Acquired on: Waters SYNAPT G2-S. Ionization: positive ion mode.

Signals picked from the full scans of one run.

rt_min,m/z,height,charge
5.42,217.159,9.2e2,-
5.42,245.078,7.1e2,-
5.42,237.934,5.8e2,-
5.42,286.921,4.5e2,-
5.42,191.933,4.0e2,-
5.42,214.919,3.9e2,-
5.42,102.014,2.9e2,-
5.48,126.972,1.2e3,-
5.48,159.957,1.2e3,-
5.48,117.935,9.8e2,-
5.48,239.059,6.0e2,-
5.48,145.930,3.9e2,-
5.48,166.959,2.8e2,-
5.56,115.055,2.4e3,-
5.56,107.050,7.0e2,-
5.56,331.209,3.9e2,-
5.62,177.055,1.8e3,-
5.62,141.959,1.3e3,-
5.62,114.972,6.2e2,-
5.62,259.094,3.9e2,-
5.62,116.952,3.8e2,-
5.62,103.956,3.5e2,-
5.70,407.131,2.5e3,-
5.70,425.141,1.9e3,-
5.70,201.092,3.2e2,-
5.76,393.149,1.9e3,-
5.76,277.143,1.8e3,-
5.76,409.182,1.7e3,-
5.76,486.232,1.4e3,-
5.76,114.973,5.8e2,-
5.81,125.097,2.4e3,-
5.81,247.097,1.9e3,-
5.81,125.987,1.7e3,-
5.81,451.156,1.6e3,-
5.81,367.135,7.0e2,-
5.81,239.088,5.1e2,-
5.89,231.100,1.1e3,-
5.89,165.055,1.1e3,-
5.89,306.189,1.0e3,-
5.89,221.081,8.3e2,-
5.89,391.134,7.6e2,-
5.95,175.112,2.1e3,-
5.95,152.063,2.0e3,-
5.95,153.069,1.8e3,-
5.95,530.248,1.5e3,-
5.95,277.105,7.2e2,-
5.95,341.142,5.7e2,-
6.03,163.112,2.5e3,-
6.03,219.138,2.1e3,-
6.03,205.122,2.0e3,-
6.03,467.189,1.6e3,-
6.03,161.060,1.6e3,-
6.03,173.096,1.6e3,-
6.03,149.061,1.2e3,-
6.03,159.081,9.8e2,-
6.03,236.169,9.6e2,-
6.03,301.075,9.3e2,-
6.03,449.140,6.6e2,-
6.09,168.102,2.3e3,-
6.09,217.123,2.2e3,-
6.09,433.185,1.1e3,-
6.09,120.082,7.4e2,-
6.09,337.163,6.4e2,-
6.17,471.219,2.4e3,-
6.17,121.065,1.7e3,-
6.17,454.212,1.2e3,-
6.17,141.983,9.4e2,-
6.23,311.145,2.0e3,-
6.23,215.108,1.1e3,-
6.29,165.070,2.4e3,-
6.29,399.201,1.9e3,-
6.29,409.219,7.4e2,-
6.37,395.239,2.2e3,-
6.37,487.176,2.0e3,-
6.37,213.164,2.0e3,-
6.37,171.117,1.9e3,-
6.37,232.996,1.7e3,-
6.37,137.097,1.2e3,-
6.43,167.107,2.4e3,-
6.43,172.976,2.4e3,-
6.43,291.157,1.4e3,-
6.52,327.143,2.5e3,-
6.52,349.198,2.1e3,-
6.52,118.066,2.1e3,-
6.52,177.127,1.9e3,-
6.52,197.081,1.9e3,-
6.52,425.179,1.7e3,-
6.52,249.110,1.6e3,-
6.52,303.157,1.1e3,-
6.52,351.214,1.1e3,-
6.52,207.138,8.9e2,-
6.58,529.261,2.5e3,-
6.58,319.243,2.4e3,-
6.58,481.203,2.1e3,-
6.58,323.183,2.0e3,-
6.58,451.157,1.9e3,-
6.58,427.193,1.8e3,-
6.58,109.102,1.8e3,-
6.58,249.148,1.7e3,-
6.58,189.127,1.6e3,-
